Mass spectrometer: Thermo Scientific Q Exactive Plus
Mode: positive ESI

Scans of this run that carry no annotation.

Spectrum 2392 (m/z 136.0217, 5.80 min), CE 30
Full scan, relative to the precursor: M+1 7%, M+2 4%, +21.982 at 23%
58.605 [32], 67.922 [28], 89.203 [26], 100.472 [28], 130.398 [28], 136.021 [100]

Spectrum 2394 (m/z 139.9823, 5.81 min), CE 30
57.842 [29], 63.196 [30], 68.116 [87], 68.119 [58], 80.639 [38], 80.945 [52], 96.470 [27], 96.735 [31], 97.423 [100], 116.966 [65], 139.982 [65]

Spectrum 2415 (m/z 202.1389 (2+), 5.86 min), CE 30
69.492 [9], 84.081 [8], 86.097 [9], 110.060 [13], 124.076 [15], 125.083 [44], 126.091 [35], 132.967 [8], 139.597 [100], 140.098 [22], 178.960 [12], 195.113 [24], 202.140 [9], 261.159 [9]

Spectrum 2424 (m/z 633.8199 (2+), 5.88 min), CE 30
97.425 [6], 110.071 [20], 159.076 [13], 187.072 [19], 187.108 [100], 188.111 [6], 300.156 [13], 615.811 [12], 616.313 [7], 896.446 [7], 967.475 [6], 1062.512 [7], 1080.533 [24], 1081.530 [7]

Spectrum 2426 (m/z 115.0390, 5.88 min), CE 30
56.484 [14], 64.748 [14], 67.975 [100], 97.421 [29], 97.427 [32]

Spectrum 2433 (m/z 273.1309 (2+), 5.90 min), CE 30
60.081 [7], 68.433 [4], 86.097 [100], 87.100 [4], 97.423 [3], 127.033 [10], 145.076 [3], 157.076 [3], 186.106 [55], 203.082 [11], 230.096 [16], 273.128 [3], 388.180 [7], 432.169 [4]

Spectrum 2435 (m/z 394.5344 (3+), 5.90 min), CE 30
86.097 [17], 87.044 [100], 89.060 [20], 104.053 [16], 113.060 [22], 131.070 [19], 136.075 [27], 155.118 [27], 203.121 [23], 476.243 [67], 476.743 [24], 541.763 [57], 542.265 [39], 542.768 [16]

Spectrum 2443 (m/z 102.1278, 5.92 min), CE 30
52.489 [73], 67.498 [74], 70.624 [100], 85.376 [82], 87.562 [99], 94.307 [88]

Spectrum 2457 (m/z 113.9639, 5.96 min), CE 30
62.240 [46], 67.058 [36], 67.559 [37], 68.996 [88], 81.071 [43], 97.423 [100], 97.429 [43]

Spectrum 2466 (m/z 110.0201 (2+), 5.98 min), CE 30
50.710 [97], 51.709 [82], 62.396 [83], 63.816 [93], 79.348 [84], 80.157 [77], 100.839 [100], 150.229 [97], 184.391 [97], 218.391 [92]

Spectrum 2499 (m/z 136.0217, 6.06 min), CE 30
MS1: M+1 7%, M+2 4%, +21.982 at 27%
56.423 [32], 64.288 [36], 68.110 [36], 70.011 [60], 71.455 [45], 83.070 [36], 97.425 [38], 136.022 [100]

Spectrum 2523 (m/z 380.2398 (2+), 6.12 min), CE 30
70.066 [11], 72.081 [99], 74.061 [9], 86.097 [52], 116.071 [10], 120.081 [13], 143.118 [100], 171.113 [46], 175.119 [22], 371.235 [27], 371.735 [11], 488.318 [13], 589.367 [57], 590.368 [17]

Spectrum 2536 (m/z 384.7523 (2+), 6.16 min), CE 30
70.066 [37], 72.081 [38], 86.097 [100], 89.060 [14], 116.071 [12], 127.087 [13], 129.102 [15], 155.082 [13], 185.165 [46], 213.160 [31], 226.155 [9], 340.037 [8], 384.753 [9], 556.345 [26]

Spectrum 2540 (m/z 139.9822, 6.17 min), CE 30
116.966 [100], 137.281 [35], 139.982 [71]

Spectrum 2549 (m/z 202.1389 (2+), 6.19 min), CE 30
68.693 [8], 84.081 [8], 86.097 [12], 110.060 [8], 123.092 [8], 124.076 [15], 125.083 [54], 126.092 [28], 139.597 [100], 140.099 [14], 195.113 [23], 196.120 [8], 261.160 [9], 279.193 [8]

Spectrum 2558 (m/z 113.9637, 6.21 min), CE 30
52.371 [18], 53.500 [16], 60.272 [16], 68.064 [100], 80.687 [16], 87.569 [18], 89.287 [18], 97.425 [58]

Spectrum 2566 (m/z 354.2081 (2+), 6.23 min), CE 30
70.066 [35], 84.045 [28], 86.097 [100], 110.071 [33], 150.055 [10], 152.071 [11], 166.061 [16], 193.049 [15], 197.129 [35], 215.139 [36], 251.151 [21], 281.128 [9], 352.197 [24], 465.282 [10]

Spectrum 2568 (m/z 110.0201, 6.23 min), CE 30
69.479 [100], 87.609 [50], 97.425 [61], 103.754 [52]

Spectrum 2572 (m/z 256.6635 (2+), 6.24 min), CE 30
53.501 [12], 57.070 [11], 70.066 [79], 71.086 [12], 72.081 [49], 86.097 [37], 112.087 [13], 114.091 [95], 116.070 [100], 149.597 [14], 185.103 [14], 211.155 [14], 239.151 [46], 371.239 [35]

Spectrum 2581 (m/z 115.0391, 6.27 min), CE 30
52.477 [95], 64.543 [98], 75.559 [98], 91.692 [100]

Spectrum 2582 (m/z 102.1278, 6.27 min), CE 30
57.657 [60], 58.565 [90], 70.198 [100], 71.387 [61]

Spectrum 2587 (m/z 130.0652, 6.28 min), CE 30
68.299 [69], 68.302 [100], 97.422 [69], 97.427 [58], 103.759 [41], 116.936 [49]

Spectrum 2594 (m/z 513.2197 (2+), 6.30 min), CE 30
84.081 [20], 117.066 [12], 120.081 [12], 129.102 [13], 132.081 [17], 145.062 [13], 159.092 [100], 170.060 [12], 204.134 [25], 441.194 [13], 441.696 [13], 513.218 [32], 580.276 [12], 695.298 [26]

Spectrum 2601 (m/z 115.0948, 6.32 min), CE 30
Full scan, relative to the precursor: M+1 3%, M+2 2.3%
70.441 [84], 71.235 [80], 72.863 [75], 73.021 [81], 78.740 [83], 90.040 [93], 91.975 [82], 94.846 [100]

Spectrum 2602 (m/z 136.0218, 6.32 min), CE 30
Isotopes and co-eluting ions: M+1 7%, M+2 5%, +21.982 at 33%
59.992 [25], 65.093 [24], 97.109 [28], 121.058 [27], 136.021 [100]

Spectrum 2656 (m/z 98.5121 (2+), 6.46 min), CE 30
55.055 [16], 57.935 [6], 70.003 [10], 70.066 [11], 72.938 [15], 79.055 [25], 81.070 [100], 84.890 [7], 87.004 [31], 98.512 [6], 100.076 [6], 113.964 [20], 131.974 [10], 133.426 [6]

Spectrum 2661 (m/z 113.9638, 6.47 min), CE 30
68.309 [100], 96.159 [21], 97.424 [62]

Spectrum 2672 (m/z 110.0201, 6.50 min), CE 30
52.329 [24], 66.611 [22], 68.266 [57], 68.270 [100], 80.851 [26], 97.422 [74], 97.428 [43], 103.063 [28]

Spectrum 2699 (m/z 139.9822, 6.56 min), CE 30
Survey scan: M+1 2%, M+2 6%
52.152 [37], 60.126 [33], 80.272 [36], 82.122 [39], 99.128 [28], 116.966 [100]

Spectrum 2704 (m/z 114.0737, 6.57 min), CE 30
62.486 [85], 64.148 [80], 70.623 [75], 74.651 [100], 79.101 [74]

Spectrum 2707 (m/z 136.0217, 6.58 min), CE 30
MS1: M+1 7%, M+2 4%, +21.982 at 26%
69.914 [43], 70.103 [55], 114.019 [40], 136.022 [100]

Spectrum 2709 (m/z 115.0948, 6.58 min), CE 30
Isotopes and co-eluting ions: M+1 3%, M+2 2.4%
54.365 [12], 67.788 [100], 72.688 [11], 79.762 [11], 97.420 [21], 97.427 [35], 110.659 [12]

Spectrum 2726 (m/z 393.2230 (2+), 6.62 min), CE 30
70.066 [40], 84.045 [29], 84.081 [14], 86.097 [21], 101.071 [14], 116.071 [100], 117.074 [7], 149.024 [6], 150.027 [6], 226.155 [10], 227.102 [11], 300.134 [8], 541.312 [7], 669.367 [8]

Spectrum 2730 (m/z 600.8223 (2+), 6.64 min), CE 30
84.045 [22], 84.081 [23], 86.097 [41], 117.102 [18], 129.102 [10], 130.050 [64], 147.076 [100], 159.092 [12], 211.108 [9], 228.134 [27], 260.161 [13], 600.823 [45], 973.505 [15], 1054.562 [24]

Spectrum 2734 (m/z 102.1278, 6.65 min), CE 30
56.689 [92], 70.623 [83], 89.135 [100]

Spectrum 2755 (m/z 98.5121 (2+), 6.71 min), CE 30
55.055 [12], 57.935 [9], 67.876 [35], 70.066 [10], 71.050 [8], 72.938 [12], 79.055 [19], 81.070 [100], 87.004 [22], 90.948 [6], 98.512 [7], 113.964 [12], 116.973 [7], 131.974 [8]

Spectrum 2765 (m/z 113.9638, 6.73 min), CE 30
56.986 [66], 73.361 [79], 74.998 [82], 80.431 [75], 97.425 [100]

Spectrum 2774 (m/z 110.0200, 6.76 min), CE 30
62.409 [14], 67.890 [100], 67.894 [33], 92.077 [16], 94.851 [16], 97.426 [49], 105.631 [18]

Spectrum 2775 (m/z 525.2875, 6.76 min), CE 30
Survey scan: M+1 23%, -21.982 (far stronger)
70.065 [1], 76.063 [1], 84.081 [1], 86.097 [1], 104.945 [1], 194.768 [1], 254.117 [1], 525.288 [100]

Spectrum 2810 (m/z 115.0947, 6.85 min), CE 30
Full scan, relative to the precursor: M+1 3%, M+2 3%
55.435 [21], 66.562 [24], 68.499 [100], 80.632 [25], 88.168 [23], 97.423 [67]

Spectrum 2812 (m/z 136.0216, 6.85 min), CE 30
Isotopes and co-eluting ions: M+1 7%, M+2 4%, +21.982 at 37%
70.102 [39], 85.282 [40], 136.021 [100]

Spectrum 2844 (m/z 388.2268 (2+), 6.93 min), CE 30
67.862 [9], 70.066 [100], 86.096 [11], 120.081 [66], 175.119 [14], 177.102 [56], 185.092 [10], 205.097 [14], 271.176 [7], 286.182 [99], 286.683 [24], 474.302 [23], 571.357 [31], 572.359 [8]

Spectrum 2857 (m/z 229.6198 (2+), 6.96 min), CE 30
67.859 [20], 97.422 [10], 98.051 [22], 110.051 [20], 111.059 [11], 131.074 [32], 138.091 [13], 139.090 [100], 144.082 [46], 153.088 [59], 153.590 [11], 162.093 [33], 169.075 [16], 184.097 [19]

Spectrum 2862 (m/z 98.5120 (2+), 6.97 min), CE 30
55.055 [12], 57.935 [12], 67.877 [32], 70.066 [15], 72.938 [11], 79.054 [29], 81.070 [100], 87.004 [14], 88.005 [6], 97.010 [6], 98.512 [7], 113.964 [10], 131.974 [8], 187.763 [6]

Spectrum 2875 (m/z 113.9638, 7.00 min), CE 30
61.543 [90], 70.359 [100], 75.016 [87], 77.708 [86], 86.953 [84]

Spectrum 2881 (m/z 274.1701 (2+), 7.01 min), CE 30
67.791 [22], 67.795 [35], 71.123 [7], 73.029 [42], 76.805 [8], 80.055 [25], 89.060 [100], 97.423 [32], 102.067 [11], 124.081 [9], 133.086 [43], 133.388 [7], 177.112 [17], 219.728 [7]

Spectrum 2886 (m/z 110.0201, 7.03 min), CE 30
50.806 [50], 52.539 [52], 63.390 [64], 69.852 [100], 88.380 [52], 97.421 [60]

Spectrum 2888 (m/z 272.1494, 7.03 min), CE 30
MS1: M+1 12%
61.897 [35], 90.055 [100], 106.110 [45], 210.875 [37]

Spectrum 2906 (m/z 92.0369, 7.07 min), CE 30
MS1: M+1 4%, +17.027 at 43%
52.019 [75], 70.010 [60], 74.026 [38], 80.101 [44], 89.002 [100]

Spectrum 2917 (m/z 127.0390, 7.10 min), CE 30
60.249 [38], 62.887 [42], 68.693 [100], 68.697 [94], 74.004 [38], 83.714 [47], 97.421 [75], 97.427 [68]

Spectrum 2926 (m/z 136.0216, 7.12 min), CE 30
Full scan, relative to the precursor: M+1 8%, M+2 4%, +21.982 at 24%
68.445 [47], 68.449 [51], 82.207 [23], 82.720 [26], 97.422 [45], 97.427 [33], 104.949 [22], 136.022 [100]

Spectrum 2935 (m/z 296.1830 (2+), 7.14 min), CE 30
58.042 [7], 68.369 [12], 73.029 [20], 80.055 [17], 87.044 [9], 89.060 [100], 90.063 [4], 97.423 [7], 102.068 [9], 124.081 [4], 133.086 [45], 164.104 [4], 177.112 [13], 299.062 [4]

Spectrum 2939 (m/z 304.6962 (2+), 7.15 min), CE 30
58.042 [4], 73.029 [18], 80.055 [21], 87.044 [8], 89.060 [100], 90.063 [4], 97.426 [12], 102.068 [6], 124.081 [6], 133.086 [44], 177.112 [12], 180.102 [7], 181.106 [5], 259.112 [5]

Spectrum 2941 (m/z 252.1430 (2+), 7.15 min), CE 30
55.055 [15], 60.081 [30], 81.070 [26], 85.029 [100], 88.039 [13], 93.070 [19], 98.984 [32], 105.000 [13], 144.102 [14], 148.597 [24], 161.604 [52], 162.114 [29], 182.628 [73], 183.129 [17]

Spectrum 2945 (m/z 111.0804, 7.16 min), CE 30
67.807 [100], 74.027 [11], 95.441 [13], 97.420 [30], 97.427 [42], 98.811 [13]

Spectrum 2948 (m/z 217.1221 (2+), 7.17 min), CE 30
55.055 [8], 57.070 [7], 58.995 [42], 60.081 [16], 81.070 [22], 85.028 [100], 86.990 [60], 87.044 [24], 105.001 [29], 109.065 [17], 109.101 [13], 162.112 [38], 270.169 [9], 312.216 [47]

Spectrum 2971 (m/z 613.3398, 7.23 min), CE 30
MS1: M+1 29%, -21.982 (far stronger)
70.066 [1], 72.081 [1], 86.096 [1], 91.057 [1], 169.159 [1], 260.185 [1], 281.933 [1], 357.697 [1], 418.771 [1], 466.508 [1], 613.340 [100]

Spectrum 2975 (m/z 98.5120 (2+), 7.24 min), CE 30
53.039 [8], 55.055 [15], 57.034 [10], 57.935 [17], 67.788 [45], 67.792 [11], 70.066 [16], 71.050 [12], 79.055 [33], 81.070 [100], 87.004 [28], 98.512 [9], 113.964 [18], 131.974 [15]

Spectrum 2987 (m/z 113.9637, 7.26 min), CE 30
70.358 [100], 75.483 [67], 82.233 [64], 84.031 [69], 97.423 [76]

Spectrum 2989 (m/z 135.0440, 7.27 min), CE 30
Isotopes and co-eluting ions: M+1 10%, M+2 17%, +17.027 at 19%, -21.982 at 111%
61.619 [79], 85.721 [93], 113.395 [73], 135.044 [100]
